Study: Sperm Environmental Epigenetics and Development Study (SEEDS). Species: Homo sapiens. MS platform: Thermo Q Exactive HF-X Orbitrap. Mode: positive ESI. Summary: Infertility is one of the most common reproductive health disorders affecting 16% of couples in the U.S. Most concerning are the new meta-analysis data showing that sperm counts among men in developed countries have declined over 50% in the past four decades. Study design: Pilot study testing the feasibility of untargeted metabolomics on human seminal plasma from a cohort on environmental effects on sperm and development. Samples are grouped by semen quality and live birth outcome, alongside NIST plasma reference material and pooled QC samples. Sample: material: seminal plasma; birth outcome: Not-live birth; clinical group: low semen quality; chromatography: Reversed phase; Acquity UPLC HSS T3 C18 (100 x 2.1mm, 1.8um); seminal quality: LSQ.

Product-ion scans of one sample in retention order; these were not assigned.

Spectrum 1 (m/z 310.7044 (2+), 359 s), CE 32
| m/z | rel. int. |
|---|---|
| 84.081 | 46 |
| 130.086 | 10 |
| 257.194 | 21 |
| 265.191 | 18 |
| 278.697 | 10 |
| 279.189 | 39 |
| 288.195 | 15 |
| 288.704 | 10 |
| 310.705 | 100 |
| 336.254 | 26 |

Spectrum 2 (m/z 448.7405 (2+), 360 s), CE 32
| m/z | rel. int. |
|---|---|
| 72.081 | 10 |
| 110.071 | 100 |
| 213.098 | 25 |
| 269.125 | 11 |
| 286.150 | 13 |
| 411.223 | 9 |
| 448.740 | 65 |
| 585.322 | 8 |
| 656.383 | 11 |
| 684.385 | 17 |

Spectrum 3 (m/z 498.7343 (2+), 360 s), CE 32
| m/z | rel. int. |
|---|---|
| 84.044 | 18 |
| 86.096 | 14 |
| 110.072 | 27 |
| 129.066 | 11 |
| 129.103 | 11 |
| 136.076 | 34 |
| 156.077 | 10 |
| 201.124 | 11 |
| 498.735 | 100 |
| 585.316 | 10 |

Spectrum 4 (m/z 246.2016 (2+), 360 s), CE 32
| m/z | rel. int. |
|---|---|
| 70.065 | 20 |
| 85.029 | 40 |
| 131.049 | 19 |
| 183.912 | 100 |
| 199.942 | 35 |
| 200.107 | 27 |
| 201.923 | 24 |
| 213.960 | 32 |
| 217.954 | 49 |
| 231.970 | 21 |

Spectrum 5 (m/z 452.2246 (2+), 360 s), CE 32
| m/z | rel. int. |
|---|---|
| 84.045 | 36 |
| 86.097 | 48 |
| 88.040 | 30 |
| 110.072 | 52 |
| 136.075 | 45 |
| 182.082 | 22 |
| 201.123 | 100 |
| 520.900 | 20 |
| 526.575 | 29 |
| 526.910 | 22 |

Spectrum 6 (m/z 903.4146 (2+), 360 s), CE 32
| m/z | rel. int. |
|---|---|
| 129.102 | 7 |
| 138.055 | 5 |
| 201.124 | 10 |
| 204.087 | 4 |
| 216.098 | 13 |
| 253.093 | 4 |
| 674.822 | 4 |
| 894.897 | 5 |
| 903.419 | 100 |
| 1090.496 | 4 |

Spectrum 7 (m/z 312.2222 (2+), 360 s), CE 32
| m/z | rel. int. |
|---|---|
| 84.081 | 62 |
| 84.960 | 35 |
| 258.194 | 34 |
| 279.698 | 28 |
| 280.191 | 49 |
| 281.052 | 18 |
| 288.704 | 19 |
| 298.055 | 27 |
| 299.062 | 100 |
| 337.259 | 16 |

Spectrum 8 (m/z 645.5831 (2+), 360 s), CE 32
| m/z | rel. int. |
|---|---|
| 101.072 | 26 |
| 110.072 | 100 |
| 129.102 | 36 |
| 149.346 | 15 |
| 185.168 | 20 |
| 186.077 | 20 |
| 274.094 | 21 |
| 566.361 | 15 |
| 783.394 | 20 |

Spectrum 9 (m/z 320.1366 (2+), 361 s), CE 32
| m/z | rel. int. |
|---|---|
| 70.065 | 100 |
| 72.924 | 26 |
| 86.097 | 31 |
| 91.389 | 29 |
| 162.054 | 43 |
| 280.602 | 31 |
| 298.127 | 32 |
| 306.044 | 64 |
| 320.135 | 99 |
| 412.194 | 80 |

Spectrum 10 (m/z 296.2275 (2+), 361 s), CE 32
| m/z | rel. int. |
|---|---|
| 58.065 | 13 |
| 84.960 | 30 |
| 112.112 | 27 |
| 254.034 | 17 |
| 281.052 | 19 |
| 283.029 | 17 |
| 287.716 | 25 |
| 288.216 | 10 |
| 296.228 | 55 |
| 299.062 | 100 |

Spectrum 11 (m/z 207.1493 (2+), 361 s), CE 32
| m/z | rel. int. |
|---|---|
| 84.960 | 48 |
| 146.968 | 50 |
| 146.996 | 47 |
| 165.008 | 48 |
| 170.107 | 92 |
| 174.991 | 44 |
| 178.958 | 57 |
| 192.968 | 62 |
| 198.636 | 100 |
| 213.091 | 96 |

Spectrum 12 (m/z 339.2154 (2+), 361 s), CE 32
| m/z | rel. int. |
|---|---|
| 84.081 | 60 |
| 84.960 | 26 |
| 144.992 | 35 |
| 257.194 | 33 |
| 265.192 | 28 |
| 279.189 | 100 |
| 279.690 | 26 |
| 297.049 | 31 |
| 336.251 | 30 |
| 339.213 | 92 |

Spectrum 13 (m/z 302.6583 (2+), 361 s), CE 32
| m/z | rel. int. |
|---|---|
| 70.065 | 47 |
| 85.029 | 34 |
| 96.081 | 37 |
| 110.071 | 84 |
| 116.071 | 100 |
| 222.123 | 16 |
| 293.652 | 72 |
| 294.155 | 25 |
| 306.183 | 24 |
| 443.237 | 25 |

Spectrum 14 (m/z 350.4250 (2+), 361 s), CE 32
| m/z | rel. int. |
|---|---|
| 72.081 | 100 |
| 84.081 | 41 |
| 86.096 | 39 |
| 110.071 | 66 |
| 112.112 | 34 |
| 120.082 | 34 |
| 129.139 | 26 |
| 201.124 | 53 |
| 236.177 | 28 |
| 336.928 | 26 |

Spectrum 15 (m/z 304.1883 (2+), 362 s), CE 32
| m/z | rel. int. |
|---|---|
| 84.045 | 7 |
| 129.066 | 17 |
| 130.067 | 100 |
| 130.088 | 5 |
| 147.076 | 21 |
| 158.060 | 13 |
| 175.087 | 8 |
| 218.870 | 10 |
| 220.885 | 6 |
| 241.098 | 7 |

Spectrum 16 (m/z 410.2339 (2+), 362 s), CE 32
| m/z | rel. int. |
|---|---|
| 84.081 | 39 |
| 110.071 | 19 |
| 118.033 | 6 |
| 129.103 | 27 |
| 130.086 | 14 |
| 176.197 | 9 |
| 185.175 | 8 |
| 410.236 | 100 |
| 442.264 | 10 |
| 460.290 | 12 |

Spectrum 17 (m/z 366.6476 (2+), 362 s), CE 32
| m/z | rel. int. |
|---|---|
| 57.788 | 34 |
| 84.081 | 61 |
| 129.139 | 48 |
| 136.076 | 60 |
| 138.056 | 100 |
| 321.057 | 38 |
| 335.041 | 53 |
| 344.661 | 52 |
| 353.048 | 90 |
| 385.415 | 39 |

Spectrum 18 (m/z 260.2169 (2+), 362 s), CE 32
| m/z | rel. int. |
|---|---|
| 58.065 | 23 |
| 84.081 | 25 |
| 112.112 | 33 |
| 183.912 | 24 |
| 203.938 | 17 |
| 227.936 | 21 |
| 251.704 | 100 |
| 252.205 | 17 |
| 260.221 | 56 |
| 391.297 | 19 |

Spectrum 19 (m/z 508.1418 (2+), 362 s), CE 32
| m/z | rel. int. |
|---|---|
| 72.081 | 4 |
| 84.081 | 4 |
| 86.096 | 8 |
| 101.071 | 4 |
| 110.071 | 10 |
| 129.102 | 4 |
| 307.106 | 4 |
| 508.141 | 100 |
| 993.301 | 22 |
| 994.291 | 8 |

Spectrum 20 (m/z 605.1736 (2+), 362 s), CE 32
| m/z | rel. int. |
|---|---|
| 84.080 | 6 |
| 86.097 | 18 |
| 110.072 | 8 |
| 129.102 | 5 |
| 605.172 | 100 |
| 697.020 | 10 |
| 697.338 | 9 |
| 697.669 | 7 |
| 1187.373 | 18 |
| 1188.355 | 10 |

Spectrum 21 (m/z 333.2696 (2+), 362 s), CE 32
| m/z | rel. int. |
|---|---|
| 84.081 | 16 |
| 112.112 | 27 |
| 146.060 | 16 |
| 188.071 | 100 |
| 205.097 | 29 |
| 273.718 | 17 |
| 296.226 | 14 |
| 324.755 | 23 |
| 333.270 | 96 |
| 537.400 | 15 |

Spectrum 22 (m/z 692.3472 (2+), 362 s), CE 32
| m/z | rel. int. |
|---|---|
| 110.071 | 81 |
| 119.082 | 73 |
| 120.081 | 38 |
| 129.102 | 100 |
| 136.076 | 42 |
| 230.112 | 46 |
| 245.078 | 42 |
| 692.343 | 82 |
| 922.960 | 67 |
| 923.453 | 55 |

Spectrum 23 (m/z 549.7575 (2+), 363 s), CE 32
| m/z | rel. int. |
|---|---|
| 84.045 | 60 |
| 86.096 | 60 |
| 110.072 | 100 |
| 129.066 | 57 |
| 147.077 | 31 |
| 225.098 | 38 |
| 240.097 | 49 |
| 355.125 | 64 |
| 500.214 | 48 |
| 613.294 | 43 |

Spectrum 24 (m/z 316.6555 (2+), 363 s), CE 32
| m/z | rel. int. |
|---|---|
| 70.065 | 27 |
| 81.070 | 26 |
| 84.080 | 27 |
| 110.072 | 50 |
| 112.112 | 26 |
| 116.071 | 55 |
| 146.061 | 31 |
| 188.070 | 66 |
| 293.653 | 100 |
| 302.995 | 26 |

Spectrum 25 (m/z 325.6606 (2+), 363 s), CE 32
| m/z | rel. int. |
|---|---|
| 84.081 | 16 |
| 112.112 | 28 |
| 116.071 | 13 |
| 123.053 | 13 |
| 193.073 | 20 |
| 194.080 | 100 |
| 198.053 | 14 |
| 281.090 | 14 |
| 293.653 | 35 |
| 309.086 | 25 |

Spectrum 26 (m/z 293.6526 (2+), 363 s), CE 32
| m/z | rel. int. |
|---|---|
| 70.065 | 54 |
| 96.081 | 27 |
| 110.072 | 83 |
| 116.071 | 100 |
| 248.901 | 47 |
| 261.906 | 23 |
| 279.919 | 49 |
| 293.654 | 38 |
| 306.180 | 27 |
| 443.244 | 22 |

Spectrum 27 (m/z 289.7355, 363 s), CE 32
| m/z | rel. int. |
|---|---|
| 58.066 | 42 |
| 72.094 | 31 |
| 84.081 | 84 |
| 112.112 | 100 |
| 113.951 | 35 |
| 116.070 | 37 |
| 129.138 | 38 |
| 281.223 | 75 |
| 289.735 | 92 |

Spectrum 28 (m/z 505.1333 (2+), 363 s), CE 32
| m/z | rel. int. |
|---|---|
| 72.081 | 100 |
| 84.045 | 35 |
| 84.081 | 22 |
| 86.097 | 82 |
| 102.055 | 25 |
| 129.102 | 38 |
| 185.165 | 55 |
| 552.299 | 28 |
| 595.651 | 23 |
| 595.976 | 29 |

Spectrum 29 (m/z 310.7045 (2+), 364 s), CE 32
| m/z | rel. int. |
|---|---|
| 84.081 | 87 |
| 130.087 | 20 |
| 256.688 | 62 |
| 264.685 | 52 |
| 278.683 | 100 |
| 279.184 | 21 |
| 287.688 | 30 |
| 310.701 | 52 |
| 334.236 | 23 |
| 335.242 | 31 |

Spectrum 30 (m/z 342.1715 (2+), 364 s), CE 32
| m/z | rel. int. |
|---|---|
| 86.096 | 42 |
| 110.071 | 31 |
| 141.102 | 9 |
| 156.077 | 80 |
| 156.102 | 7 |
| 183.113 | 10 |
| 201.123 | 100 |
| 202.126 | 8 |
| 269.161 | 10 |
| 455.224 | 28 |
